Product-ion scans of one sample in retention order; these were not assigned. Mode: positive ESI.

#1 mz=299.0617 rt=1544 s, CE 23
strong (>30%): 129.0465 202.0893 225.1277 228.9599 228.9718

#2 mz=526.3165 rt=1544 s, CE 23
strong (>30%): 114.8448 140.9817 150.0208 180.1367 187.2205 243.1667

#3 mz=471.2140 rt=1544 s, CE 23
strong (>30%): 228.9579 228.9733 471.2126
medium (5-30%): 102.9015 110.0664 259.0522

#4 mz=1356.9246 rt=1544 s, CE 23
strong (>30%): 185.8334 203.8185 271.3262 277.9855 359.9660 367.8267 442.6562 488.9518 876.1044

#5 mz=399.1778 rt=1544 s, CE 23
strong (>30%): 399.1776
medium (5-30%): 228.9599
weak (<5%): 58.0695 89.8953 119.0405 123.1191 228.9748 331.1814

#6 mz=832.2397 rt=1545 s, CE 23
strong (>30%): 299.0620 355.0702
medium (5-30%): 109.1178 126.8938 202.0890 221.0844 239.0945 281.0511 295.1057 359.0269 415.0378 429.0888 448.1366 503.1053 651.9247

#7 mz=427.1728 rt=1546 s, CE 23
strong (>30%): 427.1739
medium (5-30%): 169.0765 170.0507 179.1225 202.0892 245.9185 272.9432

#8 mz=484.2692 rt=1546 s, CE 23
strong (>30%): 484.2742
medium (5-30%): 141.8561 208.2110 347.2511 349.1712

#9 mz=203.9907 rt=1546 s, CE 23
strong (>30%): 203.9905
medium (5-30%): 58.9909 60.0184

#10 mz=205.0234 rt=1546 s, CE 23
strong (>30%): 205.0232
medium (5-30%): 56.9319 63.0395 79.0248 88.9783 137.1448 202.0894

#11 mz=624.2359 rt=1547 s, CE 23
strong (>30%): 79.5349 80.4547 85.6036 112.2137 207.8734 228.9627 429.0136

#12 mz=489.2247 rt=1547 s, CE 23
strong (>30%): 489.2249
medium (5-30%): 61.5209 70.2695 72.3113 86.6185 88.3609 97.4902 98.9351 101.0809 104.3374 105.4673 117.7572 127.5316 146.6727 242.4591

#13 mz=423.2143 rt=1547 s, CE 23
strong (>30%): 52.9187 54.9399 228.9605 232.9250

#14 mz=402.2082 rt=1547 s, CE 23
strong (>30%): 55.6014 78.3963 112.2772 128.3662 141.1600 141.7091 200.9012 266.9685

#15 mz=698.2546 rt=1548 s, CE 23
strong (>30%): 118.0549 145.9492 163.2069 184.0889 295.1035 413.1104 531.7031 595.0460

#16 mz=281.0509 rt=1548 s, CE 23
strong (>30%): 58.0456 141.9899 202.0892 221.9923 228.9675 281.0504

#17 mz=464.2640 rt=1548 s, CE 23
strong (>30%): 202.0783
medium (5-30%): 122.0983 191.1735 228.9678 331.0045

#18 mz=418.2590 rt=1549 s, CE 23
strong (>30%): 202.0773
medium (5-30%): 95.1077 168.9754 174.0047 228.9622 242.8915 290.0970 345.1861 350.2809 393.2423

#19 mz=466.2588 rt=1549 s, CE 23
strong (>30%): 202.0781
medium (5-30%): 61.9137 69.9482 106.8466 110.0317 123.9691 228.9627 285.1279 321.3319 335.8826 337.8370

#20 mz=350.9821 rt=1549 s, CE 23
strong (>30%): 202.0774 282.9053
medium (5-30%): 88.9783 90.9765 102.1040 119.8653 124.0730 165.9402 272.1493 341.3625 347.0312

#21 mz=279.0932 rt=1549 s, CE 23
strong (>30%): 202.0778 279.0932
medium (5-30%): 65.8986 108.0758 135.0578 203.0819 228.9637 238.1021 264.9240

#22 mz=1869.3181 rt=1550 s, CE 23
strong (>30%): 202.0782 228.9567 228.9718
medium (5-30%): 163.1042 172.7026 189.8643 268.0285 279.5840 306.3733

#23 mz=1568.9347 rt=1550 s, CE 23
strong (>30%): 202.0778
medium (5-30%): 180.3092 216.9692 242.3773 337.6602 356.5352 365.1923 624.3039 785.0770 925.5383 1151.5680 1224.5312 1362.4325 1396.8132 1508.5709

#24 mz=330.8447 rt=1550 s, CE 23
strong (>30%): 202.0777
medium (5-30%): 112.0768 150.9930 178.1581 200.1582 240.2195

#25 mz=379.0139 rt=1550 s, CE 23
strong (>30%): 202.0779
medium (5-30%): 127.1223 146.0024 273.9567 376.7808

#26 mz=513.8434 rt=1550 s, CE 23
strong (>30%): 202.0779
medium (5-30%): 84.9630 169.0200 175.1010 228.9680 265.7240 266.0123 474.2988 488.0869

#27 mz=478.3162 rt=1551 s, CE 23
strong (>30%): 174.1190 228.9704 357.2943 390.1283

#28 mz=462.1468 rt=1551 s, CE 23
strong (>30%): 51.0674 228.9666 324.7067 377.3143 419.0930

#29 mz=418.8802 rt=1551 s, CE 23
strong (>30%): 228.9702
medium (5-30%): 66.0392 95.7203 106.7830 140.6504 165.5260 173.7540 220.0830 241.6384

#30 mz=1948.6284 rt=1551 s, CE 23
strong (>30%): 157.6466 193.6789 333.9402 494.6255 551.6334 766.3234 1808.0112 1931.3071

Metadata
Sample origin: Homo sapiens
Instrument: Thermo Orbitrap Exploris 240
Sample: material: cultured fibroblast cells; treatment: mock infection; time: 24 hours post infection; strain: HFF-hTERT fibroblasts; chromatography: Reversed phase; Phenomenex Kinetex C18 (100 x 2.1mm,2.6um)
Data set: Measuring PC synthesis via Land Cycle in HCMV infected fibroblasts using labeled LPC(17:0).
